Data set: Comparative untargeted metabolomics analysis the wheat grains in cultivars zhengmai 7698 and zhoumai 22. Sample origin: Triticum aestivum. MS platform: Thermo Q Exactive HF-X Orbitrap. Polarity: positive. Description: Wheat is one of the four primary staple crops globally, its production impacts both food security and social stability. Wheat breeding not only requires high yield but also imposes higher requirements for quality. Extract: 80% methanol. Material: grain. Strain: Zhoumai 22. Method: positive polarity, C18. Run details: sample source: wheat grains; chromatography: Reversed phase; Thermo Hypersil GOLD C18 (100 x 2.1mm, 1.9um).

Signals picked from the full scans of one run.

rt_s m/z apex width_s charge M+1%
378 549.302 3.8e6 14 1 30
378 333.167 3.7e6 6 - -
379 166.120 9.4e6 4 - -
379 305.172 8.9e6 6 1 19
379 226.180 7.5e6 4 - -
379 233.151 6.5e6 6 - -
379 376.246 5.6e6 6 1 22
379 547.286 4.6e6 6 - -
379 244.191 4.5e6 4 - -
379 467.300 4.0e6 13 - -
379 409.219 1.9e7 4 1 23
379 359.269 1.5e7 14 1 23
379 163.039 1.0e7 5 - -
379 149.023 9.9e6 5 - -
379 181.050 5.4e6 5 - -
379 288.155 4.2e6 4 - -
380 399.261 2.3e7 4 1 25
380 348.214 1.2e7 9 1 20
380 341.268 5.1e6 10 - -
380 511.340 4.0e6 4 - -
380 251.125 2.7e7 3 1 12
380 417.332 2.4e7 5 1 25
380 181.122 1.6e7 4 1 12
380 345.167 1.1e7 4 1 21
380 307.085 6.6e6 4 - -
380 335.183 5.3e6 8 - -
380 211.130 5.2e6 5 - -
380 325.132 4.9e6 3 - -
380 385.294 4.6e6 4 - -
380 225.146 4.5e6 5 - -
380 243.097 4.2e6 5 - -
380 341.136 3.8e6 3 - -
380 273.108 3.8e6 4 - -
381 250.178 2.4e7 3 1 13
381 267.097 2.3e7 4 1 16
381 375.212 1.6e7 9 1 19
381 293.106 9.9e6 3 1 17
381 228.196 8.3e6 5 - -
381 199.133 4.8e6 3 - -
381 227.164 4.7e6 6 - -
382 369.194 7.8e6 8 - -
382 179.104 4.3e6 3 - -
382 301.075 1.4e7 5 1 18
382 105.070 9.3e6 2 - -
382 295.227 6.3e6 7 1 21
382 447.293 5.6e6 5 - -
383 329.172 2.5e7 8 1 19
383 409.120 1.4e7 6 - -
383 787.451 9.8e6 3 1 50
383 223.620 6.9e6 5 2 37
383 344.258 6.9e6 5 - -
383 291.195 2.7e7 6 1 22
383 408.285 1.8e7 4 1 29
383 765.468 1.5e7 4 1 52
383 279.093 1.5e7 5 1 17
383 414.215 1.4e7 5 1 28
383 213.146 1.1e7 5 - -
383 238.086 1.0e7 5 2 28
383 754.547 9.2e6 3 1 44
383 289.180 8.3e6 8 1 23
383 273.185 7.3e6 6 - -
383 466.229 6.2e6 5 - -
383 460.212 4.5e6 4 - -
383 222.072 4.1e6 4 - -
384 406.154 2.4e7 4 2 47
384 790.379 1.8e7 5 1 47
384 477.149 1.4e7 5 1 27
384 455.155 1.1e7 5 1 35
384 281.102 6.2e6 5 - -
384 221.611 6.1e6 6 - -
384 119.049 5.1e6 5 - -
384 422.259 4.6e6 4 - -
384 109.065 4.6e6 6 - -
384 739.402 3.9e6 4 - -
384 326.232 3.9e6 5 - -
384 487.105 3.7e6 4 - -
384 229.080 1.5e7 5 2 27
384 451.230 1.1e7 5 - -
384 493.114 8.7e6 5 1 25
384 369.170 8.1e6 5 1 29
384 611.304 7.9e6 6 - -
384 213.067 7.5e6 5 - -
384 489.227 7.2e6 3 - -
384 599.240 5.4e6 2 2 70
384 102.288 3.8e6 6 - -
386 291.268 1.0e7 5 1 20
386 811.308 9.5e6 6 1 56
386 773.356 8.5e6 5 1 41
386 195.102 6.2e6 4 - -
386 275.089 1.0e7 4 - -
386 435.284 6.6e6 6 1 23
387 311.219 1.9e7 5 1 22
387 432.238 8.9e6 8 - -
387 511.324 8.6e6 6 1 39
387 289.252 6.4e6 7 - -
387 403.244 4.3e6 16 - -
387 613.319 2.3e7 6 1 32
387 509.308 1.6e7 10 1 31
388 399.261 3.9e6 5 - -
388 450.290 2.7e7 5 1 34
388 180.136 2.2e7 3 1 11
388 263.125 1.9e7 5 1 16
388 321.242 1.4e7 8 1 19
388 365.316 1.1e7 5 1 25
388 253.141 8.5e6 4 - -
388 383.327 7.9e6 5 1 26
388 421.304 4.3e6 7 - -
389 232.131 1.1e7 4 - -
389 242.211 1.0e7 5 1 14
389 405.309 7.3e6 5 1 28
389 210.149 4.5e6 4 - -
389 759.377 4.3e6 6 1 40
390 615.335 1.1e7 5 1 33
390 509.276 6.2e6 4 1 33
390 363.251 1.6e7 16 1 20
391 237.079 4.7e6 18 - -
391 221.151 1.9e7 4 1 12
391 179.107 1.8e7 4 1 10
391 223.064 1.1e7 15 - -
391 352.984 9.6e6 4 - -
391 213.146 7.2e6 4 - -
391 446.363 6.9e6 4 1 33
391 327.008 5.6e6 4 - -
391 265.053 5.1e6 13 - -
391 329.005 5.0e6 4 - -
391 428.352 5.0e6 12 1 29
392 417.273 1.7e7 5 1 24
392 241.141 5.4e6 5 - -
392 322.106 4.4e6 4 - -
393 239.162 1.1e7 5 - -
393 247.130 9.9e6 12 1 15
393 225.148 4.0e6 5 - -
393 407.240 2.7e7 10 1 22
393 412.357 2.2e7 5 1 31
393 393.225 9.8e6 10 - -
393 787.450 7.2e6 3 1 60
394 527.319 1.7e7 6 1 27
394 375.322 1.2e7 4 1 23
394 344.258 8.2e6 4 1 26
394 779.566 4.0e6 3 - -
394 205.120 1.6e7 3 1 13
394 261.146 1.1e7 6 1 15
394 183.138 1.1e7 3 - -
394 458.363 8.7e6 9 1 35
394 239.125 3.7e6 4 - -
395 437.193 1.9e7 5 1 28
395 359.327 6.3e6 4 - -
395 419.288 2.1e7 4 1 23
395 440.352 7.0e6 12 1 31
395 529.335 6.8e6 5 1 32
395 223.167 5.1e6 7 - -
396 277.072 1.9e7 22 - -
397 363.301 2.2e7 4 1 29
397 257.115 1.3e7 4 1 15
397 309.205 1.1e7 12 1 20
397 253.177 8.3e6 4 - -
397 355.150 6.8e6 5 - -
397 389.277 6.3e6 8 1 23
397 410.342 4.4e6 4 - -
397 235.132 4.0e6 6 - -
397 334.235 1.8e7 20 1 22
397 311.185 1.2e7 4 1 17
397 180.136 8.0e6 4 - -
397 292.188 4.6e6 5 - -
397 279.232 4.1e6 5 - -
397 419.348 3.8e6 5 - -
398 337.235 2.3e7 5 1 20
398 423.178 5.6e6 8 1 28
398 441.330 4.6e6 5 1 28
398 249.110 1.5e7 4 1 12
398 406.353 1.2e7 4 1 26
398 237.112 7.5e6 5 - -
398 359.218 4.4e6 8 - -
399 349.198 2.8e7 5 1 19
399 293.211 2.3e7 5 1 18
399 256.263 1.8e7 5 1 15
399 355.186 1.6e7 6 1 20
399 275.201 1.4e7 6 1 18
399 384.308 1.1e7 4 1 20
399 277.179 8.2e6 6 1 19
399 332.220 7.7e6 15 1 28
399 299.162 7.3e6 4 - -
399 255.065 5.5e6 4 - -
399 381.195 5.0e6 5 - -
399 181.050 4.7e6 5 - -
399 228.269 4.0e6 5 - -
400 317.172 1.5e7 5 1 22
400 174.128 4.7e6 4 - -
400 339.154 4.0e6 4 - -
400 263.125 8.6e6 4 - -
400 308.220 6.9e6 5 - -
400 211.130 5.5e6 4 - -
400 334.295 5.2e6 5 1 21
400 271.188 5.0e6 5 - -
400 276.193 3.7e6 5 - -
401 277.216 1.3e7 5 1 19
401 350.230 1.3e7 4 1 18
401 272.258 4.0e6 5 - -
401 237.146 1.1e7 4 1 11
401 249.182 9.8e6 4 1 16
